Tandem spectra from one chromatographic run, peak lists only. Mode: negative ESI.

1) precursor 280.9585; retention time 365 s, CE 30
    (116.950 | 999)
    (117.005 | 679)
    (74.996 | 256)
    (59.015 | 255)
    (198.956 | 104)

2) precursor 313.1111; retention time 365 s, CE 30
    (145.060 | 999)
    (167.043 | 723)
    (188.941 | 568)
    (127.051 | 416)
    (207.037 | 290)
    (273.007 | 123)
    (162.960 | 122)
    (109.040 | 83)
    (228.933 | 80)
    (190.946 | 73)
    (294.909 | 36)
    (272.906 | 35)
    (128.037 | 30)

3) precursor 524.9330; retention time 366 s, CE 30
    (400.874 | 999)
    (400.855 | 494)
    (418.962 | 256)
    (484.849 | 250)
    (484.825 | 225)
    (484.938 | 150)
    (418.860 | 140)
    (418.981 | 140)
    (400.902 | 68)
    (294.898 | 59)

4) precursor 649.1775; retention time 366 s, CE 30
    (649.177 | 999)
    (484.935 | 40)
    (400.869 | 40)
    (485.103 | 37)
    (484.966 | 25)
    (566.933 | 20)
    (400.891 | 17)
    (141.017 | 17)
    (566.957 | 13)
    (418.958 | 9)

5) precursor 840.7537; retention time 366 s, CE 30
    (758.749 | 999)
    (594.973 | 737)
    (818.890 | 346)
    (758.789 | 167)

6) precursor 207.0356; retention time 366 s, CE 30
    (82.975 | 999)
    (127.053 | 824)
    (150.016 | 522)
    (59.986 | 330)
    (167.042 | 315)
    (56.995 | 138)
    (100.970 | 122)

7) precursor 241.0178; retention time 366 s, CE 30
    (59.015 | 999)
    (114.971 | 819)
    (115.023 | 644)
    (158.959 | 505)
    (99.945 | 218)
    (158.969 | 206)
    (145.061 | 175)
    (72.996 | 155)
    (159.013 | 138)
    (76.994 | 96)

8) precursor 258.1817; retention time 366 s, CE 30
    (130.090 | 999)

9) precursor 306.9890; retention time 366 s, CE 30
    (59.015 | 999)
    (141.017 | 393)
    (142.984 | 82)
    (99.008 | 74)

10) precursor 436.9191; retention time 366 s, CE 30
    (228.929 | 999)
    (273.010 | 892)
    (310.941 | 688)
    (310.927 | 491)
    (272.920 | 474)
    (270.945 | 375)
    (188.940 | 313)
    (355.019 | 95)
    (272.903 | 84)
    (352.970 | 63)
    (270.957 | 56)

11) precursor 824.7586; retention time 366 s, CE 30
    (824.737 | 999)
    (824.786 | 20)

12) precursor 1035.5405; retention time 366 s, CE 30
    (1035.555 | 999)
    (1035.287 | 69)
    (1035.626 | 34)
    (1035.498 | 26)

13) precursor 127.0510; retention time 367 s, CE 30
    (42.000 | 999)

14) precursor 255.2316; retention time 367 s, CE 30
    (255.224 | 999)

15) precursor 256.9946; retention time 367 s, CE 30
    (59.014 | 999)
    (178.982 | 621)
    (130.999 | 425)
    (132.978 | 107)

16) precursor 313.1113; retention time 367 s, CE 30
    (145.062 | 999)
    (127.052 | 311)
    (167.045 | 189)
    (207.037 | 90)
    (128.034 | 60)
    (188.944 | 59)
    (273.007 | 57)
    (109.040 | 40)
    (166.947 | 38)
    (206.939 | 33)

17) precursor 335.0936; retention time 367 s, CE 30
    (188.938 | 999)
    (294.904 | 309)
    (228.932 | 220)
    (167.044 | 98)
    (255.985 | 53)
    (273.010 | 30)

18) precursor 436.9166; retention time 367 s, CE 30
    (228.933 | 999)
    (310.936 | 589)
    (273.004 | 456)
    (273.019 | 414)
    (355.016 | 315)
    (270.940 | 234)
    (272.909 | 166)
    (310.952 | 147)
    (292.935 | 143)
    (255.987 | 134)
    (354.905 | 126)
    (354.995 | 126)
    (272.916 | 83)
    (188.936 | 69)
    (167.049 | 65)

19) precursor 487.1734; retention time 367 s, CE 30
    (145.061 | 999)
    (240.963 | 396)
    (402.876 | 256)
    (322.961 | 229)
    (161.045 | 202)
    (241.024 | 198)
    (127.051 | 162)
    (322.982 | 57)

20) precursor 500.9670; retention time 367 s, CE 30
    (418.966 | 999)
    (294.902 | 991)
    (376.914 | 904)
    (313.003 | 903)
    (394.854 | 617)
    (376.893 | 431)
    (145.060 | 347)
    (273.009 | 293)
    (400.872 | 267)
    (378.892 | 173)
    (378.868 | 86)
    (241.126 | 69)
    (128.039 | 50)

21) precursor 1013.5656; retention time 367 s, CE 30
    (1013.570 | 999)
    (1013.518 | 666)
    (1013.601 | 444)

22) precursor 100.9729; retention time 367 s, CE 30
    (60.995 | 999)
    (61.016 | 64)

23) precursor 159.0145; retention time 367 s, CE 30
    (59.014 | 999)

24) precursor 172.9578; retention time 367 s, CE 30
    (136.937 | 999)
    (76.975 | 41)

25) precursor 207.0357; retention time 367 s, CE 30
    (167.046 | 999)
    (150.018 | 580)
    (149.031 | 457)
    (56.998 | 339)
    (41.998 | 291)
    (82.976 | 272)
    (166.947 | 258)
    (100.977 | 250)
    (127.053 | 225)
    (128.042 | 169)
    (122.955 | 55)
    (104.011 | 51)

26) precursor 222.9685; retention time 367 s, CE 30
    (59.014 | 999)

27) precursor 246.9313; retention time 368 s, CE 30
    (59.014 | 999)
    (141.017 | 141)

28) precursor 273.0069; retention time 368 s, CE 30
    (188.939 | 999)
    (167.044 | 245)
    (150.016 | 100)
    (190.009 | 48)
    (255.990 | 37)
    (127.050 | 33)

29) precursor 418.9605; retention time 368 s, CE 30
    (294.903 | 999)
    (378.966 | 134)
    (273.005 | 123)
    (398.922 | 115)
    (312.998 | 112)
    (378.876 | 112)
    (378.853 | 89)
    (188.938 | 71)
    (313.016 | 61)
    (255.977 | 37)

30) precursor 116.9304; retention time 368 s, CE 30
    (99.925 | 999)
    (59.013 | 405)
    (116.930 | 118)

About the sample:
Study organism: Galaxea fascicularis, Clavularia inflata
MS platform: ABI Sciex 6600 TripleTOF
Study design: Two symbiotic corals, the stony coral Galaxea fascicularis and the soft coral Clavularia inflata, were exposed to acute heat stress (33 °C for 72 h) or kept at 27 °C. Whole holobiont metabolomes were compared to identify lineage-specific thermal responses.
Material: whole coral holobiont
Time: 72 h
Method: HILIC, negative mode
Treatment: control (27 °C)
Data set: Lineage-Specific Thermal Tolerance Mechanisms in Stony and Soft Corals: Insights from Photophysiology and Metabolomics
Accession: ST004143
